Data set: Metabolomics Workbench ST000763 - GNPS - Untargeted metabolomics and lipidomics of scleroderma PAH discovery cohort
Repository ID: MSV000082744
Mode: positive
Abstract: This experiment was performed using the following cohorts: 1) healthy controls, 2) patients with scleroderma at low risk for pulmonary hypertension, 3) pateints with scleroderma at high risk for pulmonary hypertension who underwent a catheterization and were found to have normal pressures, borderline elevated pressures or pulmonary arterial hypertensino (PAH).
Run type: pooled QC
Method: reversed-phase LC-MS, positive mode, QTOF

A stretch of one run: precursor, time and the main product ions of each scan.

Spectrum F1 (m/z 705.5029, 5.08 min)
698.532 26
697.560 14
697.524 100
675.971 29
675.960 6
654.424 32
654.408 22
638.441 43
638.416 8
607.483 5
514.460 7
459.776 12
373.104 10
341.024 6
209.034 6
185.074 16
184.071 73
104.109 9

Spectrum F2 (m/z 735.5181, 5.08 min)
735.516 28
705.502 9
697.522 11
677.547 100
676.539 16
638.461 4
617.181 6
514.458 3
185.076 7
184.073 22

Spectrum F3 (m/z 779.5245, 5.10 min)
779.525 100
717.487 2
697.523 58
638.451 18
514.457 7
184.073 7

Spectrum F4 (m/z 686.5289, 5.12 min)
686.527 61
675.541 100
657.542 3
638.447 53
514.458 23
497.381 4
492.473 6
474.466 3
184.073 50

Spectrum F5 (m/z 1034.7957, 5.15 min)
1034.797 66
999.748 8
974.471 3
972.517 3
942.560 3
910.963 3
910.480 4
878.468 4
698.519 9
697.529 100
638.453 8
514.458 8

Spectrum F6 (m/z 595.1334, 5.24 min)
373.075 9
355.066 78
299.074 25
297.082 47
281.050 100
248.983 4
223.071 7
223.061 4

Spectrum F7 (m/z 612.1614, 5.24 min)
612.163 86
595.136 28
373.082 7
371.100 6
355.070 97
299.061 7
297.082 58
281.051 100
266.997 8
223.064 31
207.032 13

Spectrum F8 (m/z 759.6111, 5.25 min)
759.607 21
701.557 100
184.073 26

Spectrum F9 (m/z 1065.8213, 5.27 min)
1065.828 100
1044.980 3
724.549 10
723.540 82
707.589 6
707.565 15
706.564 3
664.473 15
648.503 4
540.470 5

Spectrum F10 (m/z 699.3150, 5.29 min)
654.457 23
654.436 8
640.471 100
640.434 8
639.170 60
595.171 5
522.158 9
516.472 18
516.452 4
476.322 6
262.252 13
184.073 21
146.982 4
124.998 4
100.114 8

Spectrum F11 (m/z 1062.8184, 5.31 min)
1062.815 100
1042.660 3
1021.715 4
1002.555 5
739.492 3
725.552 6
725.530 6
724.567 7
724.545 13
723.543 71
712.551 8
701.565 46
700.537 8
699.551 12
664.463 5
640.459 6
540.460 3
184.073 10

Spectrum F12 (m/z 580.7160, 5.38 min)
580.716 19
563.509 7
563.425 30
545.494 20
527.480 17
481.383 13
480.379 7
463.405 23
445.371 12
435.373 27
434.370 15
431.387 100
430.372 20
421.353 6
393.359 5
165.090 28
100.112 20
88.114 8

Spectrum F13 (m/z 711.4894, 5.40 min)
652.468 100
528.476 59

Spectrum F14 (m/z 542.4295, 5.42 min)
542.430 100
525.346 7
525.323 2
524.371 3
507.355 2
507.332 31
501.341 5
495.309 3
423.340 4
253.046 8
243.012 2
235.030 7
225.004 18
222.995 2
222.983 2
212.979 1
196.973 12
114.067 35

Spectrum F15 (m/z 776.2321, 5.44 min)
776.229 100
741.194 38
519.139 14
503.108 38
445.120 53
429.089 53
415.037 8
389.112 7
371.101 92
355.070 78
341.019 35
297.083 16
281.052 43
266.999 16
223.064 16
221.084 3
207.032 5
147.066 3

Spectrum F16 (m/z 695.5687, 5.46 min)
695.568 100
693.323 2
636.493 32
580.540 19
512.500 15
506.495 1

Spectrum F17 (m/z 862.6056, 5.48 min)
862.604 17
804.552 100
777.525 3
184.073 11

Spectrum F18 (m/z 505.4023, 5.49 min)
488.431 10
445.383 41
427.354 20
283.045 15
100.109 9
59.063 100

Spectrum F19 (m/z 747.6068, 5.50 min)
747.599 100
729.576 4
689.555 95
184.072 47

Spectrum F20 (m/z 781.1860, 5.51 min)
781.190 53
746.175 4
506.110 4
185.077 13
184.073 100

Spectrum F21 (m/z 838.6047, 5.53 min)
838.597 31
780.551 100
753.522 5
184.074 11

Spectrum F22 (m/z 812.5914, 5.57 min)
812.586 44
754.536 100
184.073 14

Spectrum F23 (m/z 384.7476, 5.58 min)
384.747 37
367.363 5
319.193 100
267.165 3
86.096 3

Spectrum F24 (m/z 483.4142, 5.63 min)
483.414 100
466.380 6
448.423 2
396.242 6
384.329 9
384.224 5
383.327 2
298.153 4
284.184 6
270.278 33
214.990 3
101.116 2
100.114 4
59.064 38

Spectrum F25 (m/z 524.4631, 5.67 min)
524.470 100
507.482 5
184.073 5
147.065 2
100.114 50
83.084 2

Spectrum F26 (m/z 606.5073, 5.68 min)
606.506 10
489.393 100
429.372 34
405.367 4
177.090 5
165.091 3

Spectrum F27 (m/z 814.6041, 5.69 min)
814.604 20
756.553 100
184.074 13

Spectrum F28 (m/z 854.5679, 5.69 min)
854.563 100
837.546 5
794.496 2
577.519 41
184.073 11

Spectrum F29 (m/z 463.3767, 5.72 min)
446.368 100
445.414 7
445.397 9
445.367 54
430.081 18
421.371 33
417.378 7
403.359 82
402.075 9
399.362 7
385.354 24
342.021 6
235.173 7
178.095 6
177.085 15
137.057 17
125.065 5
100.115 5

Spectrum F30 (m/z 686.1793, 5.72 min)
686.182 100
445.132 2
429.090 10
373.073 4
371.101 55
355.069 72
341.019 11
297.082 5
281.051 16
266.998 12
223.062 5
207.032 4

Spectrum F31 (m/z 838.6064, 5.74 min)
838.603 21
780.551 100
184.073 11

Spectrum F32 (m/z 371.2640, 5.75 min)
371.265 100
362.260 29
294.221 1
264.270 18
239.139 2
222.025 7
166.063 1
162.949 21
147.065 1
136.938 2
129.061 4
118.921 4
111.043 2
100.108 2
86.097 1
67.057 2

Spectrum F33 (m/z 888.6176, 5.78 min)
888.618 28
830.645 3
830.568 100
757.575 3
756.552 3
703.568 3
628.528 8
184.075 11

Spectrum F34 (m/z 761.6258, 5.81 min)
761.621 18
703.575 100
184.074 26

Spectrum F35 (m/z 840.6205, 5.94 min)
782.568 100
184.073 13

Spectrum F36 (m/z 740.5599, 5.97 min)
740.552 100
729.581 2
681.500 2
599.503 53
184.074 16

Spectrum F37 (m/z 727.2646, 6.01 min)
668.500 100
586.496 12
544.510 28
59.063 14

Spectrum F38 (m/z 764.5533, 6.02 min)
764.546 100
706.592 2
706.539 5
623.502 47
339.290 2
337.274 2
184.073 14

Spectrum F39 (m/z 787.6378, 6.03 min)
729.588 100
727.565 12
659.435 4
186.078 4
185.077 7
184.073 63

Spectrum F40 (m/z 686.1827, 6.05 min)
686.181 100
669.157 3
429.088 16
373.083 5
371.101 39
355.070 71
341.018 5
297.082 12
281.050 33
266.999 7
223.064 14
207.032 6

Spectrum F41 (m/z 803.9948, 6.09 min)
786.550 4
784.577 29
783.570 71
782.568 53
185.076 10
184.074 100
124.999 4

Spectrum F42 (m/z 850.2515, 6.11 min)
850.248 100
815.211 27
577.123 5
519.138 6
503.107 10
445.120 32
429.089 27
415.037 3
371.102 50
355.070 65
341.018 19
297.082 7
281.051 18
266.999 9
223.063 6
221.084 3
207.031 3

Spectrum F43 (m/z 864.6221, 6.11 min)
864.621 18
806.568 100
184.074 10

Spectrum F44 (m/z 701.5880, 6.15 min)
683.559 100
539.523 6
521.512 34
520.507 6
503.499 10
265.271 17
264.269 19
184.073 11

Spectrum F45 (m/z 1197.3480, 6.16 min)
1197.338 100
854.563 9
832.598 13
830.565 10
829.550 12
828.538 7
809.578 3
806.555 11
805.567 4
805.541 4
804.545 31
783.577 4
783.552 20
782.572 36
780.546 19
770.464 4
758.550 5
184.070 12

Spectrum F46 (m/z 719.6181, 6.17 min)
186.078 14
185.076 32
184.073 100

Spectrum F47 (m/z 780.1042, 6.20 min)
760.574 49
759.570 100
758.567 63
721.478 21
597.486 16
575.501 6
185.076 7
184.073 48

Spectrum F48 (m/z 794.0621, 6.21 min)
784.586 7
783.596 7
783.570 26
782.566 74
761.592 5
760.586 10
760.563 6
759.580 10
758.575 15
746.490 3
745.492 3
745.464 5
745.442 3
621.478 7
185.075 15
184.074 100

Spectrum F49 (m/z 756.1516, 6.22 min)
185.075 4
184.073 100

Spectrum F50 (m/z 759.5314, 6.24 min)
757.149 15
497.343 4
185.075 36
184.962 5
184.073 100
125.000 10
86.098 4

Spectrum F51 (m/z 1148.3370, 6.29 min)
1148.331 55
781.541 4
780.547 100
759.593 4
759.564 4
758.568 69
721.486 3
184.072 7

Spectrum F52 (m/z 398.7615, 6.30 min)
398.763 40
381.383 3
319.192 100
295.191 13
166.062 4
86.100 5

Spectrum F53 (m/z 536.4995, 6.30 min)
536.501 17
518.490 100
500.487 5
280.264 9
264.265 4
262.254 79
250.249 7

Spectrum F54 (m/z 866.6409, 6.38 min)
866.632 25
808.584 100
184.073 12

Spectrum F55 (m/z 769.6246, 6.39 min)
752.549 9
628.528 27
627.522 5
626.522 5
580.537 100
579.533 11
184.074 29

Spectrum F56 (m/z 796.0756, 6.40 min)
796.075 21
790.575 6
786.585 3
785.584 77
784.583 86
748.496 12
747.492 14
624.506 9
623.500 12
184.073 100

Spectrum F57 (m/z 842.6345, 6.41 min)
842.633 21
784.583 100
184.074 12

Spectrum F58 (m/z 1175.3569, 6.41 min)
1175.351 68
1047.251 5
808.582 24
807.563 29
806.590 5
806.564 27
786.595 5
785.587 37
784.583 100
782.561 27
781.553 15
780.545 10
759.561 13
758.565 34
747.572 6
747.491 5
746.557 4
184.074 15

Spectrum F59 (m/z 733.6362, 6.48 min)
715.599 7
186.077 17
185.076 40
184.073 100
125.000 3

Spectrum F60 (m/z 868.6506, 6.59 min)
868.653 24
810.600 100
785.587 3
769.591 12
768.590 6
184.072 14
